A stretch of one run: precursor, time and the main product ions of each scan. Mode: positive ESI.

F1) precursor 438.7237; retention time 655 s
436.3792;7143
436.3091;5713
436.2213;6571
435.2370;6855
401.2935;6571
390.8528;5858
373.2190;6713
372.1651;9432
371.1597;5571
369.2362;8285
367.1976;7143
337.0031;6430
323.6789;7285
316.1564;9574
283.1753;5429
281.7576;6284
265.0773;8143
247.8212;5858
214.2513;9999
171.2182;6430
149.1313;6430
129.9873;5429

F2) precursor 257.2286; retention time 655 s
239.1508;7871
189.0553;9788
105.0716;9999

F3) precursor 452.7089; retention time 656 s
450.2576;7664
428.1354;7335
385.1796;9999
383.2165;9001
363.3419;6332
318.8719;5997
313.8400;7998
311.9185;7998
311.1460;6165
301.0417;6666
261.1273;5997
256.2618;6499
252.8797;9163
242.2868;6833
204.9835;8165
184.8903;6332
175.0164;6666
171.0646;6666
147.9577;8165

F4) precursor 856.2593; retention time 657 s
854.5961;972
853.1436;843
852.6108;924
786.8543;794
729.0356;843
718.8259;972
625.4282;956
456.3051;826
447.9124;826
442.3019;3679
441.2972;9999
439.5063;3435
438.5037;4748
435.1206;989
430.9113;1490
378.9095;875
315.1581;908
291.8821;794
253.8931;778
245.9517;778
226.9509;3696
175.9573;778

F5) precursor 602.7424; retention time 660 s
600.4236;2412
600.2522;1098
545.3784;3823
494.2800;1235
434.2566;1391
433.2536;5097
350.2310;1000
332.1993;1412
304.1183;980
265.9574;1804
226.9522;1451
225.0749;9999
218.1135;1000
207.0644;3471
197.9830;961
197.0752;1784
190.0632;1098
189.0566;2333
179.0701;1568
161.0587;2646
158.9629;1274
107.0508;1196

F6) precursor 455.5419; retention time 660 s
453.7504;1861
453.4866;3650
453.3405;1570
453.2716;2555
453.2267;1570
452.4840;9999
449.3832;1861
419.2410;1715
412.3022;3322
389.1318;1606
340.9591;1934
340.8122;1643
315.1102;1643
256.2619;2373
252.8829;2116
228.2310;2738
226.9544;1861
184.8889;1570
180.8013;2481
175.0152;3431
144.0943;1606
135.0787;1678

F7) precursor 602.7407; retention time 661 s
600.4232;4712
494.2711;2512
493.2728;2466
488.2994;4363
473.3028;2071
441.3000;2335
433.2552;6831
401.9314;2071
381.1527;2512
362.9172;3570
297.0681;2335
265.9623;3965
243.0834;2115
235.1343;2379
226.9523;3349
225.0769;9999
207.0642;7227
189.0553;2777
179.0713;3744
173.0817;2466
161.0607;2202
161.0163;2202

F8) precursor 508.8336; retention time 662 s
507.3270;9999
507.1992;1316
505.8203;2836
489.2814;1521
471.8152;1287
442.2932;1784
441.2996;3626
439.2475;1316
382.3993;1258
315.1809;1287
315.1526;1258
285.3073;1784
270.9792;1316
257.2661;2077
256.3039;1287
256.2659;5058
242.9409;1346
226.9483;1258
188.1046;1374
158.9655;1374
143.0621;1258
141.0536;1813

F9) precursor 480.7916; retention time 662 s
479.2488;2008
478.3493;888
478.2698;888
442.3042;3995
441.3849;1205
441.2965;9999
433.2140;1015
425.3409;1120
411.2303;973
371.0353;930
347.1848;973
323.9690;888
320.1060;951
309.1736;888
271.3232;930
256.2996;1099
254.2865;1078
209.0385;993
175.9495;1036
168.0415;1120
166.0923;867
121.0265;1395

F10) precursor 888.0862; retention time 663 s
796.5560;669
736.8568;669
634.8776;1040
528.9022;684
522.6086;926
479.1511;684
457.8324;655
456.3173;4130
455.3120;9999
441.2915;1153
441.2261;684
439.5080;997
438.5096;1752
379.9135;712
362.9341;897
325.0514;741
312.9385;798
261.1886;726
256.2700;669
247.1671;712
226.9510;2108
189.0471;798

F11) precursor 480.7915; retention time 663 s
479.2782;1167
479.2479;917
478.2841;1104
478.2450;917
478.1884;1230
444.7974;812
443.2904;1271
442.3037;2584
441.2975;9999
433.3364;1104
375.2468;917
372.3926;812
371.1612;979
352.2815;854
352.1359;917
350.9534;917
343.2144;812
293.1714;1397
167.0318;979
149.0243;1376
141.1645;1230
112.9936;812

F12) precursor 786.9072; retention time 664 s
783.5031;3810
770.8521;4207
727.5058;5239
622.9276;3730
567.8958;3810
566.8844;4047
515.2642;3889
481.2517;4684
413.3384;3730
381.3180;3889
364.1802;3810
351.7589;4047
348.1971;3810
336.2873;3810
254.1602;4524
249.1474;3730
243.9378;3810
226.9505;9999
197.9717;3889
175.9556;4444
129.9917;3889
122.1033;4127

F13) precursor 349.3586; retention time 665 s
347.1670;6596
347.1338;7446
324.2078;9359
240.2681;8297
210.9938;7658
207.1276;9999
142.1226;9570

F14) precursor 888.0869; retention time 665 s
751.1313;693
574.9807;867
566.8735;723
515.8939;665
465.8343;679
461.3835;636
457.3141;1532
456.3170;5649
455.3107;9999
442.8809;781
441.2909;650
439.5017;824
438.5052;1777
404.9311;781
376.3026;650
363.1777;679
362.9354;781
349.0023;708
265.9665;954
226.9530;2153
197.9740;636
158.9655;708

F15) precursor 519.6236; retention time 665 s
517.4647;4513
517.3779;9909
517.2384;3539
486.2960;4071
485.3006;3891
477.3023;3715
455.3101;9999
441.2928;6457
417.5060;3539
408.2405;3625
384.3105;3539
382.9116;3539
380.9131;3805
336.8486;3715
295.1197;4599
270.3170;7251
268.3067;4157
260.1661;5662
257.1329;4071
245.1124;6636
158.9699;4333
151.0955;3715

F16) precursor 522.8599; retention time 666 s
520.5812;1232
520.4393;649
520.3706;9999
520.2164;564
519.5618;1012
519.5253;420
519.3693;3876
518.1226;697
456.3127;869
455.3149;5606
454.8739;458
413.2619;420
408.2436;516
388.8443;478
386.8627;478
385.2342;525
369.7906;439
369.1902;859
312.0907;468
271.3216;716
270.9823;439
122.0968;564

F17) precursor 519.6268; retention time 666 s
517.3780;9134
517.2264;3368
477.3147;2246
455.3168;9999
453.7544;2398
453.2884;2653
453.0597;2398
448.6536;2246
441.3470;2194
408.2450;2755
407.2406;5818
381.2949;3265
351.1848;3061
337.1418;2500
295.1116;2296
270.3190;5407
269.8667;2449
240.2657;2194
218.9311;2857
209.0770;2704
113.1333;2806
107.9667;2296

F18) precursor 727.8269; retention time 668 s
725.3851;4299
686.4371;5042
685.4436;7604
658.6268;4463
593.8351;3967
592.8051;6197
498.9021;4381
432.2493;3967
430.9077;4546
362.9269;4710
355.9168;4299
338.1104;3967
317.9274;4213
297.0953;3884
293.1375;3967
265.1516;4049
252.8804;8262
249.1853;4049
226.9512;9999
207.0967;4546
123.1035;3967
122.0969;4299

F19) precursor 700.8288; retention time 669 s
698.6600;1014
698.5758;1134
697.6605;1164
697.5148;953
641.4629;1543
640.4588;2163
588.3557;1210
566.8895;3086
529.3235;1513
528.3199;1361
498.9041;2466
430.9138;9999
362.9319;2254
321.1547;1043
302.1370;1558
284.1212;1179
271.0787;1664
258.1519;953
256.1340;1058
246.1472;1498
226.9489;6200
158.9653;2648

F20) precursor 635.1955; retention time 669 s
633.4534;3427
633.3608;2063
619.6080;2517
618.6157;2307
618.4313;2063
608.6052;2098
599.3887;1643
570.3110;1678
569.3118;1993
506.8040;2063
430.9165;9999
369.3922;1714
363.9369;1993
362.9254;6747
283.2646;2132
252.2911;1609
250.2491;2798
236.2469;2798
226.9496;8075
225.1562;1853
184.8954;2132
158.9639;8217

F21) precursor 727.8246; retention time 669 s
725.2521;6204
696.1357;5000
686.4401;7961
685.4344;8056
665.5510;4443
661.4989;5090
597.3981;4352
572.4368;4538
458.8662;4443
456.3340;6757
456.1555;4259
453.8681;5090
449.3021;5371
372.9453;4259
362.9314;6480
320.8660;4723
297.2732;5000
297.2443;7037
252.8763;4814
226.9527;9999
197.9771;6204
184.8954;4352

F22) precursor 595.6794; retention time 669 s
593.2574;3334
562.3759;3403
550.6381;3264
538.5882;3403
529.3082;3751
525.2912;6807
520.5792;3473
457.8270;3264
456.3213;3334
430.9054;3125
321.8803;5000
320.0269;3264
304.1247;3334
282.3183;3751
276.1580;3821
226.9533;9999
205.0828;3751
204.0698;3125
202.8920;3056
200.9527;4099
184.8919;4304
147.9163;3056

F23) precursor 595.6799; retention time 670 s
593.5081;5849
593.3281;4244
593.2354;4150
592.8848;5188
551.5585;3964
526.3065;5094
525.2713;5188
510.2708;6227
430.9155;6038
388.8705;5755
362.9281;5094
320.2016;4622
287.1493;7360
285.3149;4338
252.8707;7074
249.1788;4338
243.9431;4622
226.9451;9999
215.0926;5283
184.8864;6794
174.0778;4716
158.9642;5661

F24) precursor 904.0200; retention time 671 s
841.2772;1147
835.7718;1376
771.8424;1238
770.8392;2546
702.8677;1238
701.4796;1055
634.8757;2636
566.8859;1169
498.8983;1284
480.5666;1055
454.2669;1055
432.9317;1147
430.9077;3945
362.9320;3120
309.2150;1101
289.1655;1055
283.2638;1078
266.9947;1238
226.9490;9999
221.0762;1238
150.1265;1101
135.0068;1169

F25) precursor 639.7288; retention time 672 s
637.9890;3068
637.5049;3115
613.0119;2325
600.5913;2232
569.3096;2511
374.9041;2325
333.9530;3068
298.6714;2604
287.1496;2278
283.2615;9999
276.1262;2604
264.2648;2883
251.2687;2419
250.2540;5858
249.1445;2511
226.9495;4092
215.0813;3999
214.1212;2511
174.9874;2325
165.0170;2232
151.1351;2465
150.1412;2232

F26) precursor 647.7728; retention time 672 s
645.5895;4315
645.4869;7842
645.3924;4315
611.3677;4315
582.4103;5684
580.0935;4020
536.3203;4804
535.3642;5393
535.3212;9999
423.2019;7352
369.2399;5099
362.9256;7941
337.8728;4900
320.2324;4116
311.0161;5489
310.8442;4705
295.2328;4410
280.2034;4900
277.1346;4315
225.1596;4410
213.1006;4020
174.1226;5883

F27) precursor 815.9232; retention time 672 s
813.5665;4299
759.4863;4112
648.4487;4204
641.8693;4394
609.9272;4299
609.8192;5140
543.3384;4580
486.2975;4017
456.3246;4394
447.8889;4767
447.0117;5045
432.9280;4299
429.8660;3926
389.1709;3926
385.3615;8035
372.1818;5140
282.8238;4859
226.9501;5795
167.0113;4017
158.9645;9999
150.1291;8598
90.9730;4859

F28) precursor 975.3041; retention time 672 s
973.6996;1278
909.5728;757
906.8188;742
838.8402;1356
771.8554;1246
770.8332;1025
711.8409;710
703.8852;726
702.8588;1294
492.1633;726
455.3323;867
430.9145;1308
365.1150;710
362.9286;2318
352.1959;757
264.1743;820
226.9505;9999
167.0705;757
158.9590;1609
135.0023;804
133.9963;804
125.1027;710

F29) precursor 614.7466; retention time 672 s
612.4159;2169
611.4076;2500
609.9371;2687
558.3659;2311
523.2708;2028
508.9659;2169
503.3078;2122
502.3129;3535
489.3338;2122
463.2714;2075
390.1819;9999
372.1754;2122
359.1710;2075
345.2892;2404
335.3433;2500
332.1920;2782
291.2502;2215
218.1282;2169
209.0407;2028
199.1324;2169
177.1124;2500
122.0968;2640

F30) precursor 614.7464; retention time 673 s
612.9262;2771
612.4512;2934
611.9150;2881
611.4280;2500
558.3754;2500
521.2265;2989
504.3343;2445
503.3140;9999
502.3070;6847
481.2492;2771
442.2767;2934
433.3517;2826
390.1867;3966
357.2405;2445
265.1461;2392
256.9654;2771
243.9479;3587
226.9535;6466
217.9203;2392
190.0997;3207
165.0124;2934
131.0674;2392

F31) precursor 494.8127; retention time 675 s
492.5365;1679
492.2863;1372
465.2667;1017
463.8045;993
457.3257;1537
456.3209;3428
455.3139;9999
455.1257;1916
454.1463;993
438.2447;1206
427.2865;1064
386.1876;1040
378.2839;1087
362.9262;1229
345.2093;1064
307.2326;993
294.9385;1111
245.0650;1159
242.2971;1277
241.1094;1087
226.9514;5864
158.9613;3239

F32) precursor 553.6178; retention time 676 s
551.8363;618
551.6296;1127
551.3531;6030
551.2147;520
550.6274;1206
509.5489;735
508.5437;2480
500.2880;696
499.2935;804
498.2811;3059
497.2786;9999
469.2008;666
464.5231;657
441.2131;1814
282.3079;539
253.1429;451
199.1694;490
183.0961;480
124.1103;441
122.0967;1588
111.1133;461
108.0806;431

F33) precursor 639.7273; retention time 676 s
637.5370;6695
637.4641;4094
637.3553;4725
621.6788;3860
619.6248;4487
618.6135;5983
606.3864;4409
593.5895;3700
569.9286;4016
569.3178;7951
554.3674;3860
516.3276;3779
408.3233;3860
401.9362;3622
337.1462;3700
283.2608;9999
243.9346;3860
226.9524;6064
174.1414;4409
136.1122;3466
122.0971;3544
108.0778;9762

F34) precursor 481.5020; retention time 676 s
443.2921;1376
442.3120;3047
441.3915;2032
441.2965;9999
424.1649;1376
413.1820;1475
371.1624;1409
315.1496;1442
313.0915;1639
312.0879;1475
311.9895;1376
311.9333;1573
299.1504;1180
297.8188;1671
289.1868;1606
278.1046;1606
265.9045;1212
254.1442;2097
242.2843;1279
220.1668;1246
145.0011;1246
107.9629;1606

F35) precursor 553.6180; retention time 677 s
553.6244;520
551.6262;903
551.5870;716
551.3580;3591
551.0003;510
550.6254;2060
517.4000;510
509.5420;981
508.5481;1972
499.2895;1148
498.2836;2866
497.2793;9999
496.8058;520
469.2314;559
441.2262;991
338.8400;530
310.3579;540
268.9597;608
226.9498;1197
197.9753;500
169.0467;520
136.1123;559

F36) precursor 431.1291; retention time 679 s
429.3134;1948
429.2451;649
428.7424;597
397.7438;545
392.2832;519
362.9189;779
320.8544;662
311.2923;1169
294.9948;727
270.8753;792
228.9588;597
227.9565;1052
226.9515;9999
209.1152;714
184.8882;610
165.0100;558
158.9641;3325
150.1272;714
149.0234;688
142.1668;584
128.1479;584
90.9775;637

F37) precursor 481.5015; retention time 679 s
479.3355;1494
479.2964;2719
462.4985;1685
442.3087;4519
441.2977;9999
411.9138;1494
408.2676;1723
403.2702;1762
400.3072;1532
397.1608;1685
373.7278;2412
343.2160;1455
309.9832;1532
309.1326;1455
270.3223;1494
243.9377;1494
243.0874;1532
232.9832;1762
228.2669;3370
226.9612;1494
173.0800;1494
166.0954;3946

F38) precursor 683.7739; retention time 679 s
681.5045;3680
669.7856;4081
613.3386;4000
608.4026;7042
483.2113;3680
469.9646;3759
439.2906;3680
431.1073;3680
417.1757;6240
391.2003;4719
311.9373;3759
310.2740;4482
305.1438;3599
286.1941;3840
283.2676;4641
282.2784;9999
264.2633;4081
251.1814;4482
243.8604;3680
226.9507;6641
161.1356;3599
130.1557;3439

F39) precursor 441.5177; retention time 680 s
439.5072;7214
439.3362;754
439.2907;573
439.2391;462
438.5036;9999
438.3021;432
438.2411;603
423.3293;442
372.1633;432
371.1737;543
353.2241;422
330.2086;723
324.2237;462
316.1569;412
275.1085;513
259.0775;472
242.2746;422
227.1347;452
226.9458;412
214.2556;442
205.0836;472
107.0840;402

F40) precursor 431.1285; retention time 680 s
429.3803;1723
429.3199;2101
429.2808;969
415.2533;1041
363.9430;915
363.1720;736
360.3302;754
329.1754;790
311.2903;2047
303.1413;915
294.9361;1221
275.1582;754
226.9925;915
226.9525;9999
213.0342;772
197.9722;1382
184.8825;790
158.9655;1365
155.1014;969
149.0226;754
133.9759;772
133.0862;843

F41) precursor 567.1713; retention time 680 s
565.6097;1167
565.4563;1220
565.3370;1830
527.4307;1352
511.5556;1141
432.9082;1114
431.8946;1220
430.9150;6098
421.2197;1352
393.2090;1194
368.3542;1114
364.0673;1273
362.9254;7719
305.2371;1194
294.9420;1432
282.3188;1963
227.9480;1273
226.9501;9999
161.0242;1247
158.9630;1512
155.0667;1379
90.9713;1273

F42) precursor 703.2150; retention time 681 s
701.5099;928
701.4045;1289
700.4854;1907
699.5312;1065
669.9700;842
669.4755;859
589.3873;876
566.8837;1581
498.8991;1134
431.9117;1255
430.9098;9999
362.9234;2491
315.9200;1031
294.9376;1443
287.1030;859
252.8928;911
228.9616;876
226.9524;8158
158.9655;3042
135.0858;876
122.0954;1443
95.0873;842

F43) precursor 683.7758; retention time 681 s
680.4227;2712
673.0889;3011
668.6624;2591
641.9311;3133
621.4108;3193
495.2942;2591
447.9258;3072
419.2050;2651
396.0348;2712
362.9296;5242
329.2404;2530
315.8952;3313
305.2371;2892
303.1967;2591
283.2799;2831
282.2771;4822
244.1303;2591
243.9376;2591
227.1107;3011
226.9525;9999
207.0233;2530
158.9657;2530

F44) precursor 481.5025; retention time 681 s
481.5082;1180
479.5219;1180
479.3519;1517
463.2253;1349
442.2994;1797
441.3646;1461
441.2982;9999
439.1522;1405
410.1423;1574
405.1614;1264
395.0970;1152
370.1932;1236
359.1227;1208
355.1674;1152
336.1824;1264
326.1611;1208
295.2061;1376
285.3359;1293
275.1681;1433
243.2948;1320
211.1191;1152
177.1207;1433

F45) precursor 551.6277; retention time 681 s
551.6355;8212
549.3353;5071
548.3798;3073
548.3130;3215
540.8613;4358
520.3224;3358
518.3230;3358
509.5457;9999
508.5457;5857
488.1341;3073
481.2571;5857
465.2512;3643
442.2302;3073
439.9321;3073
426.2036;3571
344.8759;3928
298.1806;3215
268.9692;3999
268.3073;3073
265.9628;3144
180.1147;3714
131.1606;3000

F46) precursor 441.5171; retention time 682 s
439.5062;4896
439.2829;501
439.2320;360
438.5048;9999
438.2452;469
414.1978;425
400.2191;490
390.2088;436
372.9700;501
372.1696;480
371.1618;915
316.1642;469
311.2802;414
305.1643;534
242.2829;447
226.9502;894
217.1045;490
174.1126;501
169.0103;414

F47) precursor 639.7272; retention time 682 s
637.6232;3637
637.3691;4166
636.5543;4396
622.3687;4242
619.6177;4472
618.6160;3865
599.5130;3789
575.7332;3637
572.0015;3712
569.3143;4924
439.7863;3789
439.1482;4166
393.0593;3789
379.3908;3789
375.2172;5230
316.7163;3637
283.2639;9999
272.1929;3637
265.9587;3712
265.2723;3637
264.2715;7273
226.9533;8106

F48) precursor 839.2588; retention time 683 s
837.5558;1472
803.4401;925
772.4875;1037
770.8372;1019
707.6480;1019
703.8837;1094
702.8619;2095
634.8718;1622
566.8872;3227
500.8672;849
470.3353;906
437.1870;906
430.9141;2566
401.9338;1321
362.9224;1132
356.1847;1151
294.9409;1849
265.9743;1321
226.9509;9999
202.1032;887
200.9509;925
158.9621;1037

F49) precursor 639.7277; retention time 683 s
637.3888;4402
637.1773;3144
618.6258;9999
571.3074;3899
569.3207;6034
565.3976;3207
455.3466;3207
430.9076;4528
368.9736;3207
287.1438;3646
283.2639;7419
265.9601;3207
264.2709;3144
255.2388;3773
251.2569;3333
250.2602;6413
238.2539;4465
226.9523;4465
200.9509;3144
158.9634;4905
122.0939;4276
108.0767;3207

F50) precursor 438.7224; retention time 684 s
436.7835;6575
436.1891;5615
373.1815;5751
371.1530;8079
354.1411;5887
347.8384;6575
320.8714;9999
315.1569;5887
304.9850;6435
303.1693;5615
300.9683;8215
288.0311;6163
265.9728;5479
261.0863;6983
260.9835;7667
242.2875;5615
232.9131;5751
230.1040;6027
214.2500;6711
187.2301;7259
172.1232;7531
166.0927;7259

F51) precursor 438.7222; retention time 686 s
436.7343;9999
436.2180;9999
435.2097;6874
406.2283;6874
393.3362;5777
380.2795;8591
373.1537;6093
371.1616;9999
357.1583;7806
328.8550;5623
300.2083;6874
286.3053;6716
271.1605;6716
265.9671;6559
245.1111;6247
243.9309;7967
243.1248;6874
242.2848;5777
216.9232;5777
195.0999;5935
186.2191;6559
172.1130;6716

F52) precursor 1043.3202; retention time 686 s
974.9550;1017
974.8296;1017
906.8215;1239
706.6483;1017
677.8735;1062
641.1415;973
634.8774;1194
564.8449;995
553.4041;951
501.5136;973
498.9123;951
496.9217;995
451.2215;1062
431.9222;1527
430.9167;1416
362.9298;4379
336.9242;995
271.1572;951
270.9751;1084
265.9683;1881
226.9510;9999
158.9659;1814

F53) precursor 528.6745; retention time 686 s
526.8381;3013
526.6509;3847
526.5312;2756
526.4044;3077
526.2908;8269
525.2894;5834
463.7918;2949
458.9370;4104
455.2071;2692
415.2844;2628
403.2584;3270
394.9675;2628
361.2797;2692
346.3674;2628
325.0606;2885
305.1544;2821
259.2095;2949
254.1384;2692
226.9541;9999
216.9349;2949
158.9648;2756
120.9853;2949

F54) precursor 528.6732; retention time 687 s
526.2924;7156
525.6074;2361
525.5368;1677
525.2850;9999
518.3282;1677
486.0271;1815
473.3994;1541
430.9075;1609
388.8515;1711
363.1607;2157
357.1578;1643
337.1316;1781
292.2536;1711
284.2686;1677
275.1717;1677
256.9655;2088
226.9512;7634
209.1180;1472
200.9544;1745
198.0453;1609
158.9987;1677
141.0918;1472

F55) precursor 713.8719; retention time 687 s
711.5043;2290
711.4216;9999
711.1162;2114
710.6812;1894
648.4255;2025
644.5911;1806
626.3411;2114
579.9070;2245
566.8963;1894
502.8148;2025
490.0663;2202
482.4984;1761
418.0291;2159
374.8283;2467
350.1986;2025
349.1941;1937
301.1013;1851
269.0576;2025
264.9259;1982
244.1679;2025
227.9542;1937
226.9556;5550

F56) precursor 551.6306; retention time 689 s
551.6274;9999
549.8555;3969
549.5779;3510
548.3496;4272
540.4629;4348
537.0503;4579
509.6174;3969
508.5535;4807
481.2599;5341
479.5867;3510
436.4001;3893
430.3904;3434
423.6809;3434
287.1498;3586
227.9537;4579
226.9516;5493
214.1127;3434
181.0690;3893
180.9509;3434
129.9824;3586
127.0351;4120
111.0397;4503

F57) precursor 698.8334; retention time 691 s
696.6520;1999
696.5154;1084
681.4803;1028
652.5207;1963
651.5279;2037
634.8678;2093
567.8621;991
566.8852;2729
498.8979;1477
430.9121;4785
371.2542;1401
370.2438;1140
362.9300;1103
354.3834;1327
311.2996;1720
300.1633;1308
299.1602;9999
227.9580;1103
226.9506;9701
159.8646;991
147.9988;1047
137.1071;1327

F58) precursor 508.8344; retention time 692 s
508.8407;2326
507.3209;9999
506.5755;2534
506.4880;1805
505.3469;1666
505.1859;1979
472.2437;1771
471.1149;2777
469.3351;3991
467.3451;1562
441.2968;3021
346.8221;2048
345.1753;1771
326.3372;1701
270.3105;2639
262.9088;1771
256.3028;1909
226.9486;1805
158.9632;3125
155.0989;1771
139.0337;1701
127.1452;1597

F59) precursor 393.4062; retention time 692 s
391.4239;3411
391.2036;3024
335.2675;2713
330.6968;2791
271.2253;2867
259.1384;3489
226.9513;9999
199.0851;3643
174.9983;2791
160.0235;4573
158.9630;4030
149.0207;3489

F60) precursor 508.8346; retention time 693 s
507.3248;9999
507.1594;2812
506.5713;4018
475.2815;2310
474.3277;2764
469.3297;4120
464.5172;2461
442.3028;2361
441.3016;4671
438.2355;2310
423.2739;2662
421.2298;2361
302.9833;2461
285.3003;3616
265.9589;3868
256.3109;2310
252.8782;2662
209.1215;3113
171.0579;2412
155.0773;2261
127.0381;2863
105.0682;2210

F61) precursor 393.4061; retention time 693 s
391.2722;5303
391.2133;4580
391.1148;5422
390.2772;5542
353.2332;4942
350.1924;4457
349.3030;4219
340.6821;6868
329.2563;4699
313.8949;5422
305.2524;4219
255.1389;4338
191.0257;5422
189.0920;6026
167.0381;7230
158.9657;9999
151.8977;4580
149.0296;4942

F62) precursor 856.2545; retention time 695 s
853.7076;3352
853.5895;4033
787.8510;2727
722.6277;2842
651.8623;2954
631.9404;2671
583.8684;3693
442.2963;4716
441.2947;9999
438.5002;4431
424.9156;2671
419.3524;2556
385.1794;3010
379.9283;2614
373.1626;2556
364.9758;2556
362.9258;4033
301.1257;2783
257.9392;2671
252.9629;2614
226.9515;9091
158.9600;4716

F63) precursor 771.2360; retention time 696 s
769.6066;697
768.5726;796
706.6177;825
702.8715;1280
702.4921;796
635.8747;996
634.8770;2717
634.4409;640
566.8859;796
505.2248;711
498.8995;2033
430.9125;2118
401.9391;882
362.9244;2033
349.2034;1067
294.9399;1223
265.9526;1166
265.1354;839
227.9491;1835
226.9499;9999
158.9633;1578
108.0772;682

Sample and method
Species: Cyanobacteria
Mass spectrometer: maXis
Preparation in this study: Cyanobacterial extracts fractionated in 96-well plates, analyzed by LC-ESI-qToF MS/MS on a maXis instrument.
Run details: method: LC-ESI-qToF MS/MS, maXis
Data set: Cyanobacteria
